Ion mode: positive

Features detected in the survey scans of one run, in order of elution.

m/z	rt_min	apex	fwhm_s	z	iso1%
471.980	4.95	6.8e1	3	-	-
184.043	4.95	6.2e1	3	-	-
118.068	4.95	6.0e1	3	-	-
114.297	4.95	4.7e1	3	-	-
323.943	4.95	4.2e1	4	-	-
248.955	4.95	3.6e1	4	-	-
144.049	4.95	3.4e1	2	-	-
146.061	4.95	2.6e1	9	-	-
137.991	4.96	9.4e1	4	-	-
146.995	4.96	8.3e1	4	-	-
147.995	4.96	3.9e1	4	-	-
156.938	4.96	3.8e1	4	-	-
273.163	4.96	2.7e1	4	-	-
175.981	4.96	2.7e1	3	-	-
296.945	4.96	3.7e1	6	-	-
114.956	4.97	3.1e1	5	-	-
285.931	4.99	6.5e1	5	-	-
119.960	4.99	2.3e1	3	-	-
149.023	5.00	3.4e1	4	-	-
573.269	5.01	2.6e1	5	-	-
229.139	5.01	2.7e1	3	-	-
126.965	5.01	2.4e1	6	-	-
579.157	5.01	2.3e1	8	-	-
141.987	5.02	2.6e1	5	-	-
355.116	5.03	6.2e1	7	-	-
325.103	5.04	2.5e1	7	-	-
140.991	5.05	9.4e1	20	-	-
114.960	5.07	5.4e1	11	-	-
515.059	5.07	3.4e1	4	-	-
126.963	5.07	3.0e1	5	-	-
176.111	5.07	2.5e1	2	-	-
108.513	5.07	2.3e1	9	-	-
297.080	5.08	3.7e1	7	-	-
350.114	5.10	9.0e1	4	-	-
178.989	5.10	5.3e1	56	-	-
380.829	5.10	2.6e1	4	-	-
512.146	5.12	7.4e1	4	-	-
384.835	5.12	2.4e1	18	-	-
110.976	5.15	2.6e1	3	-	-
281.052	5.15	2.3e1	8	-	-
149.023	5.16	3.2e1	10	-	-
111.519	5.19	3.0e1	5	-	-
102.506	5.19	2.4e1	18	-	-
126.964	5.20	2.8e1	9	-	-
142.988	5.21	4.4e1	19	-	-
472.159	5.21	2.3e1	3	-	-
149.020	5.22	3.4e1	9	-	-
182.959	5.23	6.4e1	16	-	-
512.151	5.23	6.1e1	4	1	33
177.053	5.23	4.7e1	22	-	-
137.963	5.23	7.8e1	139	-	-
382.835	5.23	2.3e1	5	-	-
140.994	5.24	7.3e1	6	-	-
124.959	5.25	3.2e1	26	-	-
313.904	5.26	2.5e1	9	-	-
800.298	5.27	2.5e1	3	-	-
130.064	5.29	3.7e1	3	-	-
429.041	5.29	2.3e1	3	-	-
427.046	5.29	4.2e1	3	-	-
185.115	5.30	3.2e1	4	-	-
162.989	5.31	2.9e1	5	-	-
140.994	5.33	7.9e1	5	-	-
186.979	5.33	6.8e1	3	-	-
156.986	5.34	3.3e1	9	-	-
108.962	5.34	3.1e1	30	-	-
380.828	5.35	2.6e1	3	-	-
114.960	5.36	4.3e1	11	-	-
147.934	5.37	7.9e1	20	-	-
153.960	5.37	2.3e1	16	-	-
575.176	5.38	3.9e1	3	-	-
114.958	5.39	4.6e1	20	-	-
297.082	5.39	2.5e1	4	-	-
126.968	5.41	2.7e1	14	-	-
267.896	5.41	2.5e1	7	-	-
116.966	5.42	2.7e1	7	-	-
139.987	5.43	8.3e1	70	-	-
382.837	5.43	2.3e1	14	-	-
871.317	5.45	2.8e1	5	-	-
108.961	5.47	2.5e1	7	-	-
147.930	5.50	6.6e1	3	-	-
267.892	5.50	2.6e1	6	-	-
130.966	5.50	4.3e1	24	-	-
178.989	5.51	5.5e1	55	-	-
128.951	5.52	5.1e1	37	-	-
307.089	5.52	3.7e1	4	-	-
756.192	5.52	2.4e1	4	-	-
307.094	5.53	4.9e1	6	-	-
460.980	5.53	4.5e1	3	-	-
114.961	5.53	4.3e1	7	-	-
381.020	5.53	3.1e1	4	-	-
146.064	5.54	2.4e1	6	-	-
101.964	5.56	6.3e1	3	-	-
142.986	5.56	5.5e1	2	-	-
125.966	5.59	6.8e1	4	-	-
102.506	5.60	2.8e1	18	-	-
745.254	5.61	6.0e1	4	-	-
149.024	5.61	4.4e1	22	-	-
147.933	5.61	8.8e1	13	-	-
229.136	5.64	6.3e1	4	-	-
135.970	5.64	3.1e1	59	-	-
102.091	5.64	2.6e1	23	-	-
207.157	5.65	7.3e1	4	-	-
149.022	5.65	4.3e1	21	-	-
112.959	5.65	2.5e1	6	-	-
174.955	5.66	2.3e1	37	-	-
141.986	5.67	3.1e1	9	-	-
126.965	5.68	3.1e1	15	-	-
111.519	5.69	2.9e1	11	-	-
145.953	5.72	1.0e2	228	-	-
809.311	5.72	7.4e1	4	1	55
186.971	5.73	9.8e1	9	-	-
116.961	5.73	3.1e1	9	-	-
142.990	5.75	4.1e1	9	-	-
112.956	5.75	2.9e1	9	-	-
124.961	5.75	2.7e1	15	-	-
187.924	5.77	2.8e1	10	2	27
126.968	5.77	2.7e1	5	-	-
118.961	5.77	2.4e1	7	-	-
119.956	5.78	3.6e1	12	-	-
101.965	5.79	7.8e1	102	-	-
380.839	5.79	2.4e1	8	-	-
114.960	5.80	4.5e1	19	-	-
116.968	5.80	2.7e1	8	-	-
171.148	5.80	2.6e1	7	-	-
297.946	5.81	6.6e1	4	-	-
295.968	5.81	3.7e1	3	-	-
119.960	5.81	3.3e1	17	-	-
128.052	5.82	7.9e1	3	-	-
161.093	5.82	2.7e1	4	-	-
214.031	5.82	2.5e1	3	-	-
188.984	5.82	2.4e1	4	-	-
241.195	5.83	7.0e1	5	2	39
299.947	5.83	6.0e1	4	-	-
293.970	5.83	4.7e1	4	-	-
182.961	5.85	6.2e1	42	-	-
358.137	5.88	4.3e1	2	-	-
341.128	5.88	2.7e1	4	-	-
124.961	5.89	2.3e1	8	-	-
178.987	5.89	3.9e1	5	-	-
513.046	5.89	3.3e1	4	-	-
130.965	5.89	2.8e1	6	-	-
186.980	5.95	7.4e1	6	-	-
297.080	5.95	3.4e1	5	-	-
488.127	5.97	8.2e1	4	-	-
586.079	5.97	7.2e1	3	1	31
153.959	5.98	3.1e1	26	-	-
130.966	5.99	3.9e1	31	-	-
142.986	6.00	4.6e1	5	-	-
297.081	6.04	3.6e1	6	-	-
124.958	6.04	2.6e1	9	-	-
155.968	6.04	2.3e1	11	-	-
153.957	6.05	2.8e1	6	-	-
297.077	6.06	3.2e1	10	-	-
114.075	6.07	2.4e1	6	-	-
153.962	6.07	2.3e1	4	-	-
382.832	6.08	2.5e1	9	-	-
125.964	6.09	7.6e1	142	-	-
149.021	6.09	3.7e1	7	-	-
126.966	6.11	3.0e1	14	-	-
140.993	6.12	8.2e1	27	-	-
124.962	6.12	2.3e1	7	-	-
366.120	6.16	3.6e1	4	-	-
142.990	6.17	4.9e1	11	-	-
366.115	6.17	2.6e1	5	-	-
116.969	6.17	2.6e1	7	-	-
119.956	6.21	2.9e1	9	-	-
114.959	6.22	4.4e1	15	-	-
147.933	6.22	8.9e1	54	-	-
108.905	6.22	2.9e1	27	-	-
124.960	6.22	2.4e1	13	-	-
187.920	6.23	2.3e1	4	-	-
187.925	6.24	2.4e1	7	-	-
543.199	6.26	3.2e1	2	-	-
156.985	6.26	2.7e1	6	-	-
153.959	6.27	2.4e1	16	-	-
186.970	6.28	9.3e1	4	-	-
182.960	6.28	6.3e1	45	-	-
114.957	6.28	3.9e1	7	-	-
140.997	6.29	6.6e1	5	-	-
178.992	6.29	5.8e1	3	-	-
142.986	6.29	4.0e1	5	-	-
297.080	6.29	3.9e1	9	-	-
185.987	6.30	2.3e1	6	-	-
397.040	6.32	5.5e1	4	-	-
126.962	6.33	2.9e1	4	-	-
114.960	6.34	4.3e1	3	-	-
100.960	6.36	2.8e1	7	-	-
156.990	6.38	2.7e1	3	-	-
140.994	6.39	7.8e1	5	-	-
108.963	6.39	3.1e1	10	-	-
545.216	6.40	8.8e1	4	-	-
133.974	6.41	4.8e1	111	-	-
187.922	6.41	3.3e1	12	-	-
102.092	6.41	2.7e1	6	-	-
178.989	6.42	5.5e1	27	-	-
158.003	6.44	2.3e1	8	-	-
108.515	6.45	2.4e1	28	-	-
297.076	6.46	3.1e1	8	-	-
153.961	6.46	3.0e1	11	-	-
108.963	6.47	2.4e1	6	-	-
